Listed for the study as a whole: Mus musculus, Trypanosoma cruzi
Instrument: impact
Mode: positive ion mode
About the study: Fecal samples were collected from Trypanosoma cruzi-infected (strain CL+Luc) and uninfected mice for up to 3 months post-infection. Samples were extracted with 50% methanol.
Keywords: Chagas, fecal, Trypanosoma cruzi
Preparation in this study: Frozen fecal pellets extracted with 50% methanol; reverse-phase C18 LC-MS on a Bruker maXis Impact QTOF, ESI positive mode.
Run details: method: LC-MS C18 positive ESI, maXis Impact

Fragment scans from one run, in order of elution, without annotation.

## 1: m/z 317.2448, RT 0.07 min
| mass/charge | Rel. Int. [%] |
| :-: | :-: |
| 105.0342 | 36 |
| 106.0396 | 4 |
| 149.0600 | 100 |
| 150.0648 | 13 |

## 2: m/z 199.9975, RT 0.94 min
| mass/charge | Rel. Int. [%] |
| :-: | :-: |
| 71.9287 | 6 |
| 90.9472 | 8 |
| 113.9634 | 7 |
| 122.9493 | 6 |
| 125.0034 | 6 |
| 140.9614 | 21 |
| 153.9553 | 7 |
| 156.9660 | 13 |
| 158.9697 | 22 |
| 174.9755 | 46 |
| 176.9819 | 100 |
| 194.9901 | 35 |

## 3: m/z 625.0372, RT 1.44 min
| mass/charge | Rel. Int. [%] |
| :-: | :-: |
| 475.9930 | 2 |
| 477.9893 | 4 |
| 540.0066 | 11 |
| 558.0159 | 3 |
| 622.0291 | 100 |
| 623.0318 | 17 |

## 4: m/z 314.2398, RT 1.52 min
| mass/charge | Rel. Int. [%] |
| :-: | :-: |
| 105.0346 | 53 |
| 106.0380 | 6 |
| 149.0604 | 100 |
| 150.0655 | 18 |

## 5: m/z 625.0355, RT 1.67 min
| mass/charge | Rel. Int. [%] |
| :-: | :-: |
| 393.9714 | 2 |
| 475.9938 | 2 |
| 477.9894 | 4 |
| 540.0062 | 11 |
| 558.0161 | 4 |
| 622.0288 | 100 |
| 623.0314 | 18 |

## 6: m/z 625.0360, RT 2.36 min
| mass/charge | Rel. Int. [%] |
| :-: | :-: |
| 475.9932 | 2 |
| 477.9888 | 4 |
| 540.0056 | 11 |
| 558.0165 | 3 |
| 622.0286 | 100 |
| 623.0320 | 18 |

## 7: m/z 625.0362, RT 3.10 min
| mass/charge | Rel. Int. [%] |
| :-: | :-: |
| 475.9932 | 2 |
| 477.9899 | 4 |
| 540.0057 | 10 |
| 558.0162 | 3 |
| 622.0290 | 100 |
| 623.0317 | 17 |

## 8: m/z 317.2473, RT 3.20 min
| mass/charge | Rel. Int. [%] |
| :-: | :-: |
| 105.0343 | 47 |
| 106.0359 | 4 |
| 149.0601 | 100 |
| 150.0635 | 11 |

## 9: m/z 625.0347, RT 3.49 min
| mass/charge | Rel. Int. [%] |
| :-: | :-: |
| 393.9713 | 2 |
| 475.9947 | 2 |
| 477.9891 | 4 |
| 540.0062 | 10 |
| 558.0172 | 4 |
| 622.0291 | 100 |
| 623.0319 | 17 |

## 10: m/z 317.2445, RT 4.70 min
| mass/charge | Rel. Int. [%] |
| :-: | :-: |
| 84.9597 | 5 |
| 105.0344 | 29 |
| 149.0602 | 100 |
| 150.0630 | 11 |

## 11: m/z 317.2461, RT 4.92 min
| mass/charge | Rel. Int. [%] |
| :-: | :-: |
| 105.0345 | 33 |
| 106.0392 | 5 |
| 149.0602 | 100 |
| 150.0637 | 12 |

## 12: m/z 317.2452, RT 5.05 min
| mass/charge | Rel. Int. [%] |
| :-: | :-: |
| 105.0338 | 47 |
| 149.0600 | 100 |
| 150.0640 | 11 |

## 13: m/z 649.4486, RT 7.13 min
| mass/charge | Rel. Int. [%] |
| :-: | :-: |
| 184.0744 | 4 |
| 337.1061 | 17 |
| 338.1046 | 3 |
| 649.4493 | 100 |

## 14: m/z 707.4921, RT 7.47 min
| mass/charge | Rel. Int. [%] |
| :-: | :-: |
| 184.0745 | 3 |
| 707.4904 | 100 |

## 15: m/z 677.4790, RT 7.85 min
| mass/charge | Rel. Int. [%] |
| :-: | :-: |
| 184.0751 | 5 |
| 337.1071 | 3 |
| 365.1409 | 5 |
| 677.4824 | 100 |

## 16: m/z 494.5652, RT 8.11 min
| mass/charge | Rel. Int. [%] |
| :-: | :-: |
| 90.9788 | 6 |
| 158.9660 | 8 |
| 184.8885 | 8 |
| 492.5527 | 11 |
| 494.5659 | 100 |

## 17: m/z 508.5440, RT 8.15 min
| mass/charge | Rel. Int. [%] |
| :-: | :-: |
| 158.9666 | 4 |
| 184.8878 | 5 |
| 256.2614 | 6 |
| 508.5462 | 100 |

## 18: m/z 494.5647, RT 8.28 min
| mass/charge | Rel. Int. [%] |
| :-: | :-: |
| 90.9786 | 3 |
| 158.9683 | 5 |
| 184.8882 | 5 |
| 242.2850 | 4 |
| 492.5536 | 11 |
| 494.5683 | 100 |

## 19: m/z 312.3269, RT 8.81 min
| mass/charge | Rel. Int. [%] |
| :-: | :-: |
| 88.0770 | 18 |
| 312.3264 | 100 |

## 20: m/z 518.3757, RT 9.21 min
| mass/charge | Rel. Int. [%] |
| :-: | :-: |
| 184.8892 | 7 |
| 226.9546 | 5 |
| 249.0710 | 6 |
| 252.8770 | 5 |
| 305.1317 | 27 |
| 306.1364 | 4 |
| 361.1934 | 100 |
| 362.1966 | 25 |
| 363.2005 | 4 |
| 417.2551 | 57 |
| 418.2587 | 13 |
| 451.3764 | 13 |
| 473.3190 | 35 |
| 474.3198 | 14 |

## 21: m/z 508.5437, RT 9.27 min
| mass/charge | Rel. Int. [%] |
| :-: | :-: |
| 90.9767 | 4 |
| 158.9638 | 6 |
| 184.8930 | 9 |
| 226.9537 | 4 |
| 256.2632 | 10 |
| 284.2966 | 5 |
| 506.5721 | 11 |
| 508.5462 | 100 |

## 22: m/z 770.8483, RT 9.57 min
| mass/charge | Rel. Int. [%] |
| :-: | :-: |
| 90.9791 | 4 |
| 158.9642 | 21 |
| 184.8852 | 3 |
| 226.9526 | 100 |
| 227.9555 | 4 |
| 265.9608 | 7 |
| 294.9410 | 9 |
| 359.8747 | 3 |
| 362.9296 | 22 |
| 430.9172 | 10 |

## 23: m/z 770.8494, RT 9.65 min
| mass/charge | Rel. Int. [%] |
| :-: | :-: |
| 90.9775 | 5 |
| 158.9648 | 17 |
| 216.9282 | 4 |
| 226.9523 | 100 |
| 252.8829 | 4 |
| 265.9630 | 10 |
| 294.9372 | 7 |
| 362.9282 | 27 |
| 430.9176 | 17 |

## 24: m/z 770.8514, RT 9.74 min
| mass/charge | Rel. Int. [%] |
| :-: | :-: |
| 90.9754 | 5 |
| 129.9861 | 4 |
| 158.9648 | 18 |
| 184.8883 | 3 |
| 216.9217 | 3 |
| 226.9528 | 100 |
| 227.9521 | 3 |
| 265.9641 | 9 |
| 294.9406 | 11 |
| 320.8683 | 3 |
| 362.9290 | 19 |
| 430.9160 | 10 |
| 767.7220 | 5 |
| 767.9138 | 4 |

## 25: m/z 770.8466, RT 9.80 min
| mass/charge | Rel. Int. [%] |
| :-: | :-: |
| 90.9780 | 6 |
| 129.9892 | 6 |
| 158.9647 | 18 |
| 226.9523 | 100 |
| 227.9583 | 4 |
| 243.9436 | 3 |
| 265.9662 | 8 |
| 294.9416 | 5 |
| 320.8604 | 3 |
| 359.8774 | 3 |
| 362.9282 | 16 |
| 430.9171 | 13 |
| 758.9198 | 3 |

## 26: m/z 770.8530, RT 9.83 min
| mass/charge | Rel. Int. [%] |
| :-: | :-: |
| 90.9789 | 11 |
| 158.9645 | 26 |
| 216.9270 | 11 |
| 226.9521 | 100 |
| 227.9573 | 10 |
| 265.9621 | 15 |
| 359.8726 | 7 |
| 362.9279 | 35 |
| 430.9107 | 21 |
| 495.8456 | 5 |
| 767.7123 | 7 |
| 767.9199 | 5 |
| 768.3285 | 6 |
| 768.5377 | 4 |

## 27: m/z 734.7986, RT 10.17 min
| mass/charge | Rel. Int. [%] |
| :-: | :-: |
| 90.9771 | 8 |
| 129.9874 | 5 |
| 158.9643 | 34 |
| 216.9227 | 7 |
| 226.9516 | 100 |
| 227.9532 | 7 |
| 243.9420 | 3 |
| 255.9355 | 6 |
| 265.9639 | 15 |
| 294.9339 | 3 |
| 352.9005 | 5 |
| 362.9266 | 14 |
| 430.9156 | 7 |

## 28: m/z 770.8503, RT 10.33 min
| mass/charge | Rel. Int. [%] |
| :-: | :-: |
| 90.9759 | 2 |
| 129.9910 | 4 |
| 158.9645 | 16 |
| 216.9218 | 2 |
| 226.9521 | 100 |
| 227.9555 | 4 |
| 265.9641 | 10 |
| 294.9393 | 8 |
| 362.9259 | 22 |
| 430.9177 | 10 |
| 498.9077 | 3 |
| 767.7186 | 6 |
| 767.9271 | 3 |
| 768.1266 | 3 |
| 768.3303 | 2 |

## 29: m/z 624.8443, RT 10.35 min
| mass/charge | Rel. Int. [%] |
| :-: | :-: |
| 158.9668 | 3 |
| 216.9223 | 3 |
| 226.9526 | 5 |
| 455.9890 | 2 |
| 475.9924 | 2 |
| 477.9877 | 3 |
| 540.0067 | 11 |
| 558.0168 | 3 |
| 622.0288 | 100 |
| 623.0316 | 16 |

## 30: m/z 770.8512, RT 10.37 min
| mass/charge | Rel. Int. [%] |
| :-: | :-: |
| 90.9765 | 5 |
| 129.9879 | 3 |
| 158.9646 | 19 |
| 200.9546 | 2 |
| 216.9244 | 5 |
| 226.9521 | 100 |
| 227.9564 | 3 |
| 265.9641 | 11 |
| 294.9403 | 8 |
| 320.8625 | 3 |
| 362.8574 | 2 |
| 362.9272 | 22 |
| 363.9096 | 3 |
| 430.9172 | 15 |
| 498.9070 | 4 |
| 767.7319 | 2 |
| 767.9196 | 4 |
| 768.1290 | 6 |

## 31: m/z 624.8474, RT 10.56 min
| mass/charge | Rel. Int. [%] |
| :-: | :-: |
| 158.9641 | 3 |
| 216.9256 | 3 |
| 226.9534 | 6 |
| 393.9720 | 2 |
| 477.9887 | 3 |
| 540.0065 | 11 |
| 558.0167 | 3 |
| 622.0287 | 100 |
| 623.0323 | 14 |

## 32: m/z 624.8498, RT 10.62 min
| mass/charge | Rel. Int. [%] |
| :-: | :-: |
| 158.9641 | 4 |
| 216.9247 | 3 |
| 226.9516 | 5 |
| 455.9859 | 3 |
| 475.9940 | 2 |
| 477.9910 | 4 |
| 540.0038 | 11 |
| 558.0136 | 3 |
| 622.0283 | 100 |
| 623.0322 | 17 |

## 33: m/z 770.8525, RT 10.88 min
| mass/charge | Rel. Int. [%] |
| :-: | :-: |
| 90.9776 | 4 |
| 129.9878 | 3 |
| 158.9654 | 19 |
| 226.9522 | 100 |
| 265.9634 | 11 |
| 294.9380 | 8 |
| 362.9278 | 22 |
| 430.9149 | 17 |
| 498.9060 | 4 |
| 566.8871 | 2 |
| 767.7260 | 3 |
| 767.9283 | 5 |
| 768.1190 | 4 |
| 768.3457 | 2 |
| 768.5199 | 3 |

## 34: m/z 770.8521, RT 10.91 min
| mass/charge | Rel. Int. [%] |
| :-: | :-: |
| 90.9775 | 5 |
| 129.9883 | 3 |
| 158.9656 | 21 |
| 226.9522 | 100 |
| 227.9546 | 4 |
| 265.9629 | 10 |
| 294.9396 | 9 |
| 362.9273 | 24 |
| 430.8792 | 3 |
| 430.9168 | 11 |
| 767.7286 | 3 |
| 767.9239 | 4 |
| 768.1294 | 3 |
| 768.3422 | 3 |
| 768.5238 | 3 |

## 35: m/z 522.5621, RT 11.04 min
| mass/charge | Rel. Int. [%] |
| :-: | :-: |
| 90.9778 | 2 |
| 158.9648 | 2 |
| 216.9242 | 2 |
| 226.9501 | 1 |
| 270.2810 | 4 |
| 270.3127 | 2 |
| 284.3001 | 2 |
| 464.5158 | 3 |
| 465.5195 | 1 |
| 519.5680 | 1 |
| 520.5066 | 1 |
| 520.5840 | 12 |
| 522.5623 | 100 |

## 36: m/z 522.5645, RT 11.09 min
| mass/charge | Rel. Int. [%] |
| :-: | :-: |
| 90.9749 | 3 |
| 129.9895 | 1 |
| 158.9658 | 4 |
| 184.8917 | 2 |
| 216.9238 | 2 |
| 226.9488 | 2 |
| 252.8779 | 2 |
| 256.2632 | 3 |
| 270.2818 | 5 |
| 270.3155 | 3 |
| 271.2846 | 2 |
| 284.2988 | 2 |
| 464.5207 | 1 |
| 520.4999 | 1 |
| 520.5811 | 13 |
| 522.5650 | 100 |

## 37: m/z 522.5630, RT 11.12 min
| mass/charge | Rel. Int. [%] |
| :-: | :-: |
| 90.9757 | 2 |
| 158.9645 | 2 |
| 216.9234 | 2 |
| 252.8713 | 1 |
| 257.2700 | 1 |
| 268.3037 | 2 |
| 270.2797 | 8 |
| 270.3181 | 5 |
| 284.2965 | 3 |
| 464.5244 | 3 |
| 519.5709 | 2 |
| 520.5853 | 17 |
| 522.5651 | 100 |

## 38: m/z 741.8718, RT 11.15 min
| mass/charge | Rel. Int. [%] |
| :-: | :-: |
| 90.9769 | 6 |
| 129.9884 | 19 |
| 158.9653 | 29 |
| 200.9528 | 8 |
| 226.9527 | 94 |
| 227.9548 | 7 |
| 243.9414 | 5 |
| 265.9633 | 100 |
| 266.9685 | 7 |
| 294.9437 | 7 |
| 333.9473 | 4 |
| 336.9281 | 7 |
| 362.9308 | 12 |
| 401.9412 | 12 |
| 430.9124 | 6 |
| 738.7037 | 7 |
| 738.9084 | 7 |
| 739.0923 | 5 |

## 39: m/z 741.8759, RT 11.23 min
| mass/charge | Rel. Int. [%] |
| :-: | :-: |
| 90.9764 | 10 |
| 129.9885 | 17 |
| 130.9919 | 4 |
| 158.9651 | 24 |
| 197.9761 | 13 |
| 200.9528 | 11 |
| 226.9525 | 95 |
| 265.9632 | 100 |
| 266.9673 | 6 |
| 336.9296 | 4 |
| 362.9281 | 6 |
| 401.9362 | 10 |
| 430.9136 | 10 |
| 469.9241 | 8 |
| 738.7001 | 6 |
| 738.9061 | 8 |

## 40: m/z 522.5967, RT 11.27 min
| mass/charge | Rel. Int. [%] |
| :-: | :-: |
| 158.9674 | 2 |
| 216.9225 | 2 |
| 270.3138 | 4 |
| 284.2948 | 3 |
| 464.5186 | 7 |
| 520.5795 | 38 |
| 522.5962 | 100 |

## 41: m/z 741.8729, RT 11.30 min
| mass/charge | Rel. Int. [%] |
| :-: | :-: |
| 90.9783 | 11 |
| 129.9882 | 16 |
| 158.9650 | 24 |
| 197.9738 | 8 |
| 200.9530 | 13 |
| 216.9205 | 5 |
| 226.9236 | 7 |
| 226.9521 | 97 |
| 265.9633 | 100 |
| 266.9649 | 7 |
| 294.9376 | 8 |
| 333.9500 | 5 |
| 362.9311 | 15 |
| 401.9373 | 13 |
| 430.9165 | 6 |
| 469.9270 | 7 |
| 738.7099 | 11 |
| 738.9092 | 5 |

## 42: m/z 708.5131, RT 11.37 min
| mass/charge | Rel. Int. [%] |
| :-: | :-: |
| 90.9770 | 11 |
| 129.9876 | 16 |
| 158.9625 | 14 |
| 216.9246 | 9 |
| 226.9514 | 37 |
| 265.9624 | 42 |
| 439.2044 | 12 |
| 495.2669 | 60 |
| 496.2713 | 18 |
| 551.3263 | 99 |
| 552.3347 | 27 |
| 553.3324 | 12 |
| 607.3907 | 100 |
| 608.3948 | 45 |
| 663.4565 | 92 |
| 664.4579 | 47 |
| 705.8226 | 15 |
| 706.4960 | 10 |

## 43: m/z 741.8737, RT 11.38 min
| mass/charge | Rel. Int. [%] |
| :-: | :-: |
| 90.9777 | 9 |
| 129.9886 | 16 |
| 158.9656 | 27 |
| 197.9751 | 11 |
| 198.9579 | 4 |
| 200.9546 | 6 |
| 226.9515 | 93 |
| 243.9422 | 4 |
| 265.9627 | 100 |
| 266.9636 | 5 |
| 294.9367 | 5 |
| 333.9569 | 6 |
| 362.9221 | 10 |
| 401.9387 | 24 |
| 430.9150 | 6 |
| 469.9257 | 7 |
| 738.9009 | 6 |
| 739.1124 | 6 |

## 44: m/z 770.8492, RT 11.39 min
| mass/charge | Rel. Int. [%] |
| :-: | :-: |
| 90.9776 | 4 |
| 129.9893 | 2 |
| 158.9654 | 18 |
| 226.9522 | 100 |
| 227.9565 | 4 |
| 265.9624 | 7 |
| 294.9417 | 6 |
| 362.9271 | 17 |
| 430.9136 | 10 |
| 767.7242 | 2 |
| 767.9252 | 2 |
| 768.1195 | 2 |

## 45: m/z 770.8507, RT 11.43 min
| mass/charge | Rel. Int. [%] |
| :-: | :-: |
| 90.9771 | 7 |
| 158.9648 | 16 |
| 226.9522 | 100 |
| 228.9546 | 2 |
| 265.9635 | 6 |
| 294.9393 | 8 |
| 362.9264 | 25 |
| 430.9134 | 15 |
| 498.8905 | 2 |
| 767.5151 | 4 |
| 767.7267 | 4 |
| 767.9327 | 3 |
| 768.1150 | 3 |
| 768.3352 | 4 |

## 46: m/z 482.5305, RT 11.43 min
| mass/charge | Rel. Int. [%] |
| :-: | :-: |
| 158.9634 | 8 |
| 226.2555 | 10 |
| 254.2859 | 14 |
| 282.3131 | 10 |
| 464.5247 | 9 |
| 480.5110 | 16 |
| 480.5521 | 20 |
| 482.5291 | 100 |

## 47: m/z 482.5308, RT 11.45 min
| mass/charge | Rel. Int. [%] |
| :-: | :-: |
| 129.9887 | 11 |
| 158.9670 | 5 |
| 226.2555 | 5 |
| 254.2860 | 14 |
| 255.2907 | 5 |
| 258.2813 | 9 |
| 464.5128 | 5 |
| 465.5317 | 8 |
| 480.5065 | 19 |
| 480.5499 | 17 |
| 482.5297 | 100 |

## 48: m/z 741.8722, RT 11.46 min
| mass/charge | Rel. Int. [%] |
| :-: | :-: |
| 90.9777 | 9 |
| 129.9881 | 16 |
| 158.9654 | 21 |
| 197.9753 | 12 |
| 226.9522 | 100 |
| 227.9558 | 4 |
| 265.9243 | 5 |
| 265.9617 | 93 |
| 266.9648 | 5 |
| 294.9407 | 7 |
| 362.9274 | 10 |
| 401.9377 | 16 |
| 402.9398 | 4 |
| 469.9279 | 10 |
| 738.3038 | 4 |
| 738.5043 | 4 |
| 738.8969 | 5 |

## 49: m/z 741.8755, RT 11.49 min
| mass/charge | Rel. Int. [%] |
| :-: | :-: |
| 90.9759 | 12 |
| 129.9874 | 20 |
| 158.9645 | 28 |
| 197.9760 | 12 |
| 200.9512 | 6 |
| 216.9247 | 4 |
| 226.9523 | 72 |
| 265.9629 | 100 |
| 266.9681 | 5 |
| 294.9392 | 7 |
| 304.9721 | 7 |
| 333.9489 | 8 |
| 362.9273 | 11 |
| 401.9370 | 16 |
| 430.9135 | 7 |
| 469.9288 | 6 |
| 738.4933 | 5 |
| 738.6997 | 9 |

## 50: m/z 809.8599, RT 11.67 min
| mass/charge | Rel. Int. [%] |
| :-: | :-: |
| 129.9887 | 17 |
| 158.9657 | 21 |
| 197.9751 | 7 |
| 226.9533 | 100 |
| 227.9579 | 7 |
| 265.9628 | 98 |
| 266.9651 | 6 |
| 294.9395 | 10 |
| 333.9500 | 7 |
| 362.9283 | 12 |
| 363.9290 | 4 |
| 401.9353 | 15 |
| 430.9134 | 11 |
| 469.9258 | 17 |
| 797.3282 | 4 |
| 805.9484 | 9 |
| 806.1328 | 5 |
| 806.3505 | 5 |

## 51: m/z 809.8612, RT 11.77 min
| mass/charge | Rel. Int. [%] |
| :-: | :-: |
| 90.9784 | 4 |
| 129.9877 | 12 |
| 158.9646 | 18 |
| 197.9777 | 7 |
| 226.9526 | 82 |
| 227.9615 | 4 |
| 265.9631 | 100 |
| 266.9655 | 6 |
| 294.9362 | 4 |
| 333.9487 | 6 |
| 362.9262 | 18 |
| 401.9374 | 15 |
| 430.9130 | 5 |
| 469.9231 | 12 |
| 498.9059 | 4 |
| 806.1353 | 5 |
| 806.3429 | 5 |
| 806.5453 | 4 |

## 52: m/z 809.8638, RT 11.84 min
| mass/charge | Rel. Int. [%] |
| :-: | :-: |
| 90.9770 | 7 |
| 129.9893 | 14 |
| 158.9649 | 25 |
| 197.9753 | 9 |
| 226.9165 | 4 |
| 226.9519 | 100 |
| 227.9588 | 7 |
| 265.9635 | 87 |
| 266.9666 | 7 |
| 294.9357 | 6 |
| 362.9276 | 16 |
| 401.9385 | 26 |
| 430.9138 | 11 |
| 469.9245 | 15 |
| 797.1292 | 4 |
| 797.3480 | 5 |
| 806.1318 | 6 |
| 806.3448 | 5 |

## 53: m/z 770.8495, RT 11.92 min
| mass/charge | Rel. Int. [%] |
| :-: | :-: |
| 90.9781 | 3 |
| 158.9649 | 20 |
| 226.9520 | 100 |
| 227.9549 | 4 |
| 228.9563 | 2 |
| 265.9640 | 5 |
| 294.9413 | 7 |
| 362.9263 | 24 |
| 430.9114 | 16 |
| 498.9044 | 4 |
| 767.9160 | 4 |
| 768.1230 | 3 |
| 768.5056 | 3 |

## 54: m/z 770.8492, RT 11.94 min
| mass/charge | Rel. Int. [%] |
| :-: | :-: |
| 90.9771 | 6 |
| 158.9648 | 16 |
| 226.9527 | 100 |
| 227.9570 | 3 |
| 265.9625 | 7 |
| 294.9402 | 8 |
| 362.9285 | 19 |
| 430.9146 | 13 |
| 498.9000 | 2 |
| 767.5189 | 2 |
| 767.7167 | 3 |
| 767.9276 | 2 |
| 768.1246 | 2 |
| 768.3304 | 2 |
| 768.5201 | 2 |

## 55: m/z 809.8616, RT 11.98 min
| mass/charge | Rel. Int. [%] |
| :-: | :-: |
| 90.9781 | 5 |
| 129.9871 | 10 |
| 158.9640 | 20 |
| 197.9736 | 7 |
| 226.9515 | 100 |
| 265.9633 | 92 |
| 294.9342 | 4 |
| 333.9503 | 5 |
| 362.9268 | 20 |
| 401.9381 | 26 |
| 430.9119 | 11 |
| 447.9056 | 4 |
| 469.9252 | 16 |
| 537.9125 | 6 |
| 797.1394 | 5 |
| 797.3254 | 5 |
| 805.7343 | 6 |
| 806.3531 | 4 |

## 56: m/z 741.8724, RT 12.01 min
| mass/charge | Rel. Int. [%] |
| :-: | :-: |
| 90.9782 | 6 |
| 129.9875 | 16 |
| 158.9648 | 20 |
| 197.9763 | 11 |
| 200.9539 | 5 |
| 226.9516 | 97 |
| 265.9627 | 100 |
| 266.9688 | 9 |
| 294.9430 | 6 |
| 333.9469 | 5 |
| 336.9253 | 5 |
| 362.9274 | 11 |
| 401.9363 | 9 |
| 430.9113 | 3 |
| 469.9242 | 6 |
| 738.5004 | 5 |
| 738.7104 | 7 |

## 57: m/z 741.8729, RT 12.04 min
| mass/charge | Rel. Int. [%] |
| :-: | :-: |
| 90.9765 | 8 |
| 129.9873 | 28 |
| 158.9653 | 25 |
| 197.9745 | 11 |
| 198.9614 | 5 |
| 200.9523 | 10 |
| 226.9529 | 98 |
| 227.9564 | 7 |
| 265.9622 | 100 |
| 266.9668 | 11 |
| 294.9380 | 9 |
| 333.9521 | 7 |
| 336.9244 | 8 |
| 362.9260 | 14 |
| 401.9378 | 14 |
| 430.9125 | 5 |
| 469.9228 | 7 |
| 738.7089 | 5 |

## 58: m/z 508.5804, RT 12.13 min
| mass/charge | Rel. Int. [%] |
| :-: | :-: |
| 71.0883 | 1 |
| 85.1021 | 1 |
| 226.9503 | 1 |
| 242.2791 | 1 |
| 254.2840 | 4 |
| 256.2673 | 2 |
| 256.2949 | 2 |
| 268.3021 | 1 |
| 282.3157 | 2 |
| 284.2964 | 1 |
| 286.3166 | 1 |
| 492.5521 | 3 |
| 493.5491 | 1 |
| 506.5636 | 4 |
| 508.5827 | 100 |

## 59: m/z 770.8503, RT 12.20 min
| mass/charge | Rel. Int. [%] |
| :-: | :-: |
| 90.9768 | 5 |
| 158.9647 | 17 |
| 226.9523 | 100 |
| 227.9554 | 3 |
| 294.9386 | 6 |
| 362.9271 | 22 |
| 363.9290 | 2 |
| 430.9140 | 16 |

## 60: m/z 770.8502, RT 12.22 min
| mass/charge | Rel. Int. [%] |
| :-: | :-: |
| 90.9787 | 7 |
| 158.9645 | 17 |
| 226.9524 | 100 |
| 227.9568 | 4 |
| 294.9407 | 9 |
| 296.8657 | 4 |
| 298.8616 | 2 |
| 306.8954 | 4 |
| 362.9270 | 17 |
| 430.9143 | 9 |
